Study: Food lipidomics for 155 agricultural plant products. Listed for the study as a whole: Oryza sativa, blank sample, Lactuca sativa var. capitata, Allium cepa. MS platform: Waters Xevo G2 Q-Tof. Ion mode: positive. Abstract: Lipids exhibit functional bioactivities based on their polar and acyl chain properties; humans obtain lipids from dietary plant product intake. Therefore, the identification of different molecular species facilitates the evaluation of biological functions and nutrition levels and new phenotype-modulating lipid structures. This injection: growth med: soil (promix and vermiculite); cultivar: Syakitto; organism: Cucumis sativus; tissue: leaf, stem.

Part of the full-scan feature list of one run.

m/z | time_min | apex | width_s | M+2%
792.581 | 8.39 | 5.4e2 | 2 | -
715.423 | 8.39 | 5.3e2 | 3 | -
149.932 | 8.40 | 1.3e3 | 5 | -
926.813 | 8.40 | 1.1e3 | 9 | -
671.577 | 8.40 | 8.1e2 | 2 | -
780.544 | 8.40 | 5.6e2 | 4 | -
872.552 | 8.41 | 9.5e2 | 2 | -
427.377 | 8.41 | 7.7e2 | 3 | -
834.748 | 8.41 | 7.2e2 | 3 | -
792.555 | 8.41 | 1.5e3 | 2 | -
704.627 | 8.41 | 8.0e2 | 10 | -
689.489 | 8.41 | 7.4e2 | 6 | -
151.124 | 8.41 | 6.4e2 | 5 | -
954.851 | 8.41 | 5.0e2 | 2 | -
137.107 | 8.41 | 3.5e2 | 5 | -
762.716 | 8.42 | 1.1e3 | 2 | -
763.703 | 8.42 | 8.4e2 | 3 | -
393.353 | 8.42 | 7.0e2 | 5 | -
927.810 | 8.42 | 5.2e2 | 3 | -
690.612 | 8.42 | 3.6e2 | 4 | -
941.796 | 8.42 | 3.5e2 | 4 | -
1205.314 | 8.42 | 1.6e3 | 3 | -
111.092 | 8.42 | 8.4e2 | 2 | -
1207.340 | 8.42 | 5.2e2 | 3 | -
156.141 | 8.42 | 5.1e2 | 2 | -
695.449 | 8.42 | 5.0e2 | 2 | -
392.280 | 8.42 | 8.5e2 | 2 | -
778.529 | 8.42 | 6.6e2 | 4 | -
848.737 | 8.42 | 5.3e2 | 2 | -
890.545 | 8.42 | 4.9e2 | 5 | -
207.159 | 8.42 | 4.9e2 | 4 | -
966.844 | 8.42 | 4.5e2 | 2 | -
167.034 | 8.42 | 4.4e2 | 3 | -
838.776 | 8.42 | 3.8e2 | 2 | -
936.774 | 8.42 | 3.7e2 | 2 | -
824.750 | 8.43 | 1.0e3 | 2 | -
894.536 | 8.43 | 6.1e2 | 2 | -
873.579 | 8.43 | 5.2e2 | 4 | -
757.546 | 8.43 | 4.5e2 | 3 | -
762.706 | 8.43 | 1.5e3 | 4 | -
750.617 | 8.43 | 7.9e2 | 4 | -
199.168 | 8.43 | 6.2e2 | 2 | -
693.437 | 8.43 | 6.1e2 | 1 | -
900.750 | 8.43 | 5.7e2 | 3 | -
1008.866 | 8.43 | 4.9e2 | 2 | -
1083.736 | 8.43 | 4.5e2 | 4 | -
760.573 | 8.43 | 4.2e2 | 2 | -
1207.322 | 8.44 | 9.1e2 | 2 | -
545.513 | 8.44 | 5.2e2 | 2 | -
1247.364 | 8.44 | 4.4e2 | 3 | -
1035.881 | 8.44 | 1.6e3 | 6 | -
689.603 | 8.44 | 1.0e3 | 5 | -
750.634 | 8.44 | 9.0e2 | 3 | -
924.810 | 8.44 | 8.8e2 | 5 | -
889.541 | 8.44 | 5.9e2 | 1 | -
450.352 | 8.44 | 4.7e2 | 2 | -
155.116 | 8.44 | 4.7e2 | 6 | -
797.746 | 8.44 | 4.4e2 | 3 | -
763.714 | 8.45 | 9.2e2 | 1 | -
860.775 | 8.45 | 7.9e2 | 2 | -
851.777 | 8.45 | 6.4e2 | 4 | -
1084.745 | 8.45 | 5.5e2 | 2 | -
1038.900 | 8.45 | 5.3e2 | 3 | -
1245.387 | 8.45 | 4.4e2 | 3 | -
749.620 | 8.45 | 1.6e3 | 6 | -
1206.333 | 8.45 | 1.3e3 | 5 | -
976.820 | 8.45 | 9.6e2 | 4 | -
125.109 | 8.45 | 8.5e2 | 2 | -
1022.905 | 8.45 | 8.3e2 | 3 | -
766.643 | 8.45 | 5.5e2 | 2 | -
1064.905 | 8.45 | 5.0e2 | 7 | -
695.456 | 8.45 | 4.8e2 | 2 | -
716.523 | 8.45 | 3.7e2 | 4 | -
545.505 | 8.46 | 9.7e2 | 2 | -
155.119 | 8.46 | 6.7e2 | 4 | -
895.540 | 8.46 | 4.3e2 | 6 | -
1244.357 | 8.46 | 3.7e2 | 5 | -
785.590 | 8.46 | 3.5e2 | 2 | -
1037.903 | 8.46 | 1.4e3 | 4 | -
836.764 | 8.46 | 6.0e2 | 2 | -
170.153 | 8.46 | 3.8e2 | 3 | -
1085.759 | 8.46 | 3.6e2 | 2 | -
712.488 | 8.46 | 1.1e3 | 9 | -
780.551 | 8.46 | 5.1e2 | 3 | -
1065.903 | 8.46 | 5.0e2 | 4 | -
279.164 | 8.46 | 4.8e2 | 2 | -
751.629 | 8.46 | 4.0e2 | 3 | -
892.536 | 8.46 | 3.9e2 | 3 | -
1205.345 | 8.47 | 1.2e3 | 4 | -
710.472 | 8.47 | 1.0e3 | 4 | -
834.749 | 8.47 | 6.1e2 | 4 | -
716.517 | 8.47 | 5.3e2 | 2 | -
573.487 | 8.47 | 3.8e2 | 2 | -
171.154 | 8.47 | 3.5e2 | 2 | -
756.548 | 8.47 | 1.1e3 | 9 | -
977.845 | 8.47 | 8.1e2 | 1 | -
758.553 | 8.47 | 6.5e2 | 2 | -
1207.334 | 8.47 | 6.3e2 | 2 | -
114.095 | 8.47 | 6.0e2 | 5 | -
392.288 | 8.47 | 5.7e2 | 4 | -
